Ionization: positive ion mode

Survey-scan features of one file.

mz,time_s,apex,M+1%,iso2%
589.552,959,2.2e1,-,-
588.556,960,4.6e1,-,-
617.591,960,2.8e1,-,-
625.657,960,2.4e1,-,-
215.129,960,2.3e1,-,-
355.275,960,1.2e1,-,-
607.595,960,3.5e1,-,-
598.624,960,3.1e1,-,-
508.488,960,2.7e1,-,-
546.511,960,2.7e1,-,-
670.641,960,2.3e1,-,-
680.692,960,2.2e1,-,-
513.517,960,1.6e1,-,-
649.651,961,2.8e1,-,-
670.620,961,2.3e1,57,-
611.624,961,2.2e1,-,-
572.518,961,2.1e1,-,-
615.553,961,1.8e1,-,-
559.372,961,9.5e0,-,-
582.597,961,4.8e1,-,-
520.481,961,2.6e1,-,-
702.684,961,2.3e1,-,-
631.600,961,2.2e1,-,-
523.506,961,1.8e1,-,-
685.663,961,1.5e1,-,-
928.243,961,1.1e1,-,-
686.657,962,2.9e1,57,-
528.546,962,2.5e1,-,-
338.352,962,2.3e1,-,-
136.021,962,1.3e1,-,-
715.209,962,1.3e1,-,-
662.652,962,4.1e1,-,-
591.566,962,3.6e1,-,-
579.570,962,3.6e1,-,-
688.663,962,3.4e1,59,-
600.428,962,3.2e1,-,-
512.515,962,3.0e1,-,-
595.605,962,3.0e1,-,-
273.167,962,2.3e1,-,-
612.650,962,1.9e1,-,-
614.564,963,3.7e1,-,-
145.955,963,2.8e1,-,-
537.523,963,2.8e1,-,-
555.576,963,2.5e1,-,-
229.143,963,2.4e1,-,-
665.682,963,2.4e1,-,-
158.967,963,2.2e1,-,-
586.530,963,2.1e1,-,-
102.092,963,1.8e1,-,-
593.589,964,4.1e1,-,-
633.619,964,3.1e1,-,-
498.506,964,2.4e1,-,-
714.700,964,1.6e1,-,-
602.566,964,4.6e1,53,-
638.661,964,4.3e1,-,-
649.637,964,2.5e1,-,-
657.626,964,1.4e1,-,-
114.015,964,1.3e1,-,-
574.540,965,4.3e1,-,-
678.687,965,3.6e1,-,-
542.561,965,3.0e1,-,-
692.708,965,2.8e1,-,-
619.597,965,2.5e1,-,-
215.129,965,2.4e1,-,-
561.513,965,2.1e1,-,-
482.481,965,2.0e1,-,-
584.635,965,1.8e1,-,-
643.601,965,1.6e1,-,-
140.961,965,1.6e1,-,-
185.117,965,1.1e1,-,-
520.491,965,2.9e1,-,-
628.586,965,2.9e1,-,-
658.636,965,2.7e1,-,-
642.600,965,2.4e1,-,-
165.995,965,1.9e1,-,-
573.517,965,1.8e1,-,-
518.465,965,1.6e1,-,-
660.646,966,3.9e1,-,-
666.676,966,2.6e1,-,-
583.604,966,2.5e1,-,-
229.146,966,2.2e1,-,-
587.537,966,1.9e1,-,-
484.487,966,1.9e1,-,-
540.542,966,4.2e1,-,-
704.711,966,2.6e1,-,-
129.989,966,2.1e1,-,-
694.719,966,1.8e1,-,-
521.488,966,1.8e1,-,-
526.541,967,3.0e1,-,-
565.558,967,2.9e1,-,-
534.493,967,2.8e1,-,-
508.480,967,2.8e1,51,-
383.274,967,2.3e1,-,-
668.607,967,2.0e1,-,-
527.537,967,1.6e1,-,-
710.662,967,1.6e1,-,-
113.967,967,1.5e1,-,-
105.957,967,1.0e1,-,-
540.556,967,4.8e1,-,-
648.646,967,4.6e1,-,-
672.650,967,3.0e1,-,-
103.958,967,2.5e1,-,-
186.984,967,2.3e1,-,-
504.445,967,1.4e1,-,-
719.741,967,1.2e1,-,-
241.888,967,1.2e1,-,-
569.583,968,3.4e1,-,-
549.519,968,2.3e1,-,-
541.542,968,2.2e1,-,-
563.539,968,2.1e1,-,-
714.688,968,1.8e1,-,-
927.258,968,1.8e1,-,-
419.313,968,1.3e1,-,-
478.433,968,1.2e1,-,-
650.660,968,4.7e1,-,-
623.635,968,3.1e1,-,-
635.626,968,3.0e1,-,-
647.628,968,2.7e1,-,-
656.608,968,2.5e1,-,-
702.692,968,2.0e1,-,-
679.704,968,2.0e1,-,-
726.687,968,1.6e1,-,-
659.628,969,2.1e1,-,-
362.923,969,1.3e1,-,-
693.713,969,1.1e1,-,-
637.655,969,2.9e1,-,-
570.598,969,2.3e1,-,-
558.498,969,2.0e1,-,-
641.627,969,1.6e1,-,-
676.669,970,3.9e1,-,-
158.965,970,2.8e1,-,-
651.663,970,2.5e1,-,-
561.522,970,2.0e1,-,-
484.492,970,1.9e1,-,-
619.437,970,1.3e1,-,-
627.692,970,1.1e1,-,-
524.526,970,4.9e1,-,-
579.568,970,3.0e1,-,-
112.515,970,1.8e1,-,-
716.703,970,1.7e1,-,-
720.738,970,1.4e1,-,-
547.496,970,1.4e1,-,-
555.417,970,1.0e1,-,-
498.502,971,3.2e1,-,-
603.570,971,3.0e1,-,-
496.486,971,2.8e1,-,-
399.311,971,2.3e1,-,-
243.889,971,1.7e1,-,-
724.675,971,1.4e1,-,-
583.480,971,1.0e1,-,-
610.631,971,4.3e1,-,-
619.601,971,3.2e1,-,-
577.558,971,2.6e1,-,-
673.653,971,2.2e1,-,-
691.694,971,1.8e1,-,-
430.923,971,1.8e1,-,-
657.609,971,1.4e1,-,-
397.298,972,2.6e1,-,-
927.245,972,2.1e1,-,-
698.665,972,1.3e1,-,-
616.577,972,4.9e1,-,-
508.490,972,2.6e1,-,-
112.520,972,1.7e1,-,-
602.557,973,3.8e1,-,-
628.585,973,2.9e1,-,-
597.610,973,2.4e1,-,-
702.684,973,2.0e1,-,-
223.988,973,1.9e1,-,-
610.616,973,4.6e1,-,-
661.651,973,2.6e1,-,-
663.661,973,2.5e1,-,-
525.522,973,2.5e1,-,-
623.624,973,2.3e1,-,-
102.127,973,1.7e1,-,-
338.341,974,2.8e1,-,-
427.299,974,2.6e1,-,-
563.549,974,2.3e1,-,-
485.357,974,1.9e1,-,-
519.468,974,1.3e1,-,-
694.740,974,1.3e1,-,-
652.673,974,4.3e1,-,-
441.311,974,4.2e1,-,-
591.571,974,2.7e1,-,-
675.666,974,2.4e1,-,-
573.510,974,1.7e1,-,-
712.671,974,1.5e1,-,-
559.385,974,1.5e1,-,-
607.596,975,4.0e1,-,-
413.268,975,3.8e1,-,-
595.605,975,3.7e1,-,-
588.547,975,3.3e1,-,-
522.506,975,3.2e1,52,-
215.127,975,2.7e1,-,-
672.633,975,2.6e1,-,-
556.593,975,2.4e1,-,-
527.531,975,1.3e1,-,-
641.578,975,1.1e1,-,-
632.613,975,4.6e1,-,-
548.521,975,4.1e1,-,-
567.577,975,3.3e1,-,-
512.523,975,3.1e1,-,-
510.508,975,2.8e1,-,-
506.479,975,2.1e1,-,-
572.513,975,1.8e1,-,-
668.608,975,1.7e1,-,-
113.967,975,1.6e1,-,-
685.649,975,1.6e1,-,-
701.666,975,1.3e1,-,-
726.709,975,1.1e1,-,-
397.291,976,2.8e1,-,-
649.656,976,2.7e1,-,-
625.655,976,1.7e1,-,-
521.490,976,1.5e1,-,-
663.467,976,1.4e1,-,-
480.463,976,1.4e1,-,-
581.592,976,4.2e1,-,-
567.566,976,3.4e1,-,-
656.607,976,2.5e1,-,-
535.499,976,2.3e1,-,-
702.699,976,2.1e1,-,-
496.491,976,2.0e1,-,-
284.916,976,1.2e1,-,-
650.659,977,4.2e1,-,-
586.535,977,3.3e1,-,-
553.551,977,3.0e1,-,-
633.611,977,2.5e1,-,-
103.956,977,2.3e1,-,-
541.549,977,1.8e1,-,-
638.654,977,4.1e1,65,-
660.646,977,3.7e1,-,-
574.529,977,3.4e1,-,-
112.089,977,2.2e1,-,-
631.602,977,2.1e1,-,-
525.520,977,1.9e1,-,-
494.460,977,1.7e1,-,-
547.501,977,1.6e1,-,-
145.960,977,1.5e1,-,-
524.524,978,4.9e1,-,-
610.623,978,4.6e1,-,-
538.530,978,4.3e1,-,-
614.574,978,2.6e1,-,-
598.629,978,2.2e1,-,-
612.539,978,2.1e1,-,-
399.304,978,2.0e1,-,-
301.148,978,1.9e1,-,-
601.541,978,1.8e1,-,-
482.477,978,1.5e1,-,-
603.411,978,1.2e1,-,-
677.683,978,1.8e1,-,-
528.545,978,1.6e1,-,-
284.293,978,1.2e1,-,-
632.618,979,4.9e1,-,-
678.675,979,2.9e1,-,-
427.302,979,2.8e1,-,-
692.708,979,2.6e1,-,-
603.567,979,2.3e1,-,-
615.565,979,2.1e1,-,-
217.106,979,1.8e1,-,-
667.708,979,1.3e1,-,-
486.494,979,1.2e1,-,-
688.671,979,2.6e1,-,-
625.638,979,1.6e1,-,-
506.467,979,1.6e1,-,-
579.572,980,3.3e1,-,-
129.990,980,2.5e1,-,-
518.460,980,1.6e1,-,-
336.322,980,1.5e1,-,-
511.506,980,1.4e1,-,-
927.254,980,1.3e1,85,-
442.323,980,1.2e1,-,-
102.096,980,9.7e0,-,-
602.558,980,3.8e1,-,-
642.608,980,2.6e1,-,-
589.556,980,2.2e1,-,-
541.564,980,1.4e1,-,-
562.535,981,4.4e1,-,-
534.505,981,3.0e1,-,-
555.570,981,2.6e1,-,-
102.130,981,2.2e1,-,-
670.635,981,2.1e1,-,-
530.472,981,1.7e1,-,-
596.615,981,5.1e1,-,-
662.658,981,3.9e1,-,-
666.691,981,3.3e1,-,-
621.434,981,2.8e1,-,-
523.508,981,1.9e1,-,-
243.886,981,1.7e1,-,-
690.692,982,3.3e1,-,-
704.704,982,2.9e1,-,-
443.343,982,1.4e1,-,-
740.716,982,1.2e1,-,-
576.555,982,4.5e1,-,-
664.672,982,4.1e1,-,-
660.643,982,3.8e1,56,-
581.582,982,3.4e1,-,-
600.558,982,3.2e1,44,-
542.573,982,2.6e1,-,-
539.531,982,2.5e1,-,-
273.168,983,3.8e1,-,-
157.087,983,1.4e1,-,-
693.718,983,1.3e1,-,-
486.358,983,1.2e1,-,-
746.755,983,1.1e1,-,-
522.496,983,3.2e1,-,-
546.500,983,2.5e1,-,-
510.508,983,2.4e1,-,-
673.644,983,2.0e1,-,-
494.469,983,1.9e1,-,-
111.521,983,1.7e1,-,-
497.492,983,1.4e1,-,-
633.434,983,1.0e1,-,-
526.534,984,3.6e1,-,-
184.986,984,3.4e1,-,-
548.514,984,3.1e1,-,-
609.621,984,2.6e1,-,-
399.301,984,2.2e1,-,-
482.468,984,2.1e1,-,-
645.628,984,1.9e1,-,-
616.584,984,4.9e1,-,-
582.602,984,4.8e1,-,-
215.129,984,3.1e1,-,-
637.641,984,2.8e1,-,-
628.591,984,2.8e1,-,-
658.614,984,2.7e1,-,-
565.548,984,2.6e1,-,-
572.520,984,2.0e1,-,-
514.538,984,1.8e1,-,-
571.597,984,1.2e1,-,-
548.522,985,4.4e1,-,-
630.603,985,3.9e1,-,-
265.964,985,3.6e1,-,-
510.508,985,2.4e1,-,-
427.301,985,2.4e1,-,-
720.718,985,2.2e1,-,-
553.557,985,2.7e1,-,-
143.962,985,2.6e1,-,-
498.504,985,2.3e1,-,-
355.283,985,2.2e1,-,-
706.707,985,1.8e1,-,-
223.993,985,1.6e1,-,-
173.078,985,1.2e1,-,-
105.954,985,1.0e1,-,-
441.306,986,3.9e1,-,-
536.522,986,3.8e1,-,-
597.613,986,2.5e1,-,-
694.704,986,2.1e1,-,-
492.455,986,1.5e1,-,-
622.632,986,5.2e1,49,-
636.650,986,4.5e1,-,-
648.645,986,4.0e1,-,-
273.172,986,3.7e1,-,-
700.679,986,2.8e1,-,-
551.529,986,2.1e1,-,-
718.699,986,1.8e1,-,-
362.923,986,1.6e1,-,-
301.150,986,1.3e1,-,-
229.142,987,3.0e1,-,-
579.581,987,2.6e1,-,-
110.021,987,1.8e1,-,-
519.480,987,1.0e1,-,-
582.593,987,4.7e1,-,-
609.626,987,2.8e1,-,-
651.654,987,2.7e1,-,-
603.567,987,2.2e1,-,-
532.486,987,1.9e1,-,-
136.020,987,1.3e1,-,-
149.935,987,1.0e1,-,-
588.542,988,3.3e1,-,-
667.690,988,1.6e1,-,-
664.670,988,4.3e1,-,-
397.296,988,2.2e1,-,-
670.619,988,2.0e1,-,-
571.493,988,1.6e1,-,-
691.693,988,1.4e1,-,-
124.089,988,1.2e1,-,-
574.531,989,4.4e1,-,-
638.663,989,3.5e1,-,-
672.643,989,3.0e1,-,-
570.578,989,2.4e1,-,-
614.582,989,2.3e1,-,-
511.506,989,1.7e1,-,-
698.657,989,1.5e1,-,-
1200.773,989,1.4e1,-,-
573.526,989,1.1e1,-,-
102.129,989,3.2e1,-,-
605.590,989,2.5e1,-,-
609.616,989,2.4e1,-,-
471.332,989,2.3e1,-,-
601.550,989,1.6e1,-,-
550.537,990,4.2e1,-,-
588.551,990,3.5e1,-,-
536.515,990,3.1e1,-,-
540.543,990,3.1e1,-,-
182.974,990,2.5e1,-,-
1199.789,990,1.5e1,-,-
170.097,990,1.5e1,-,-
559.496,990,1.3e1,-,-
573.408,990,1.1e1,-,-
618.596,990,4.6e1,-,-
146.983,990,3.7e1,-,-
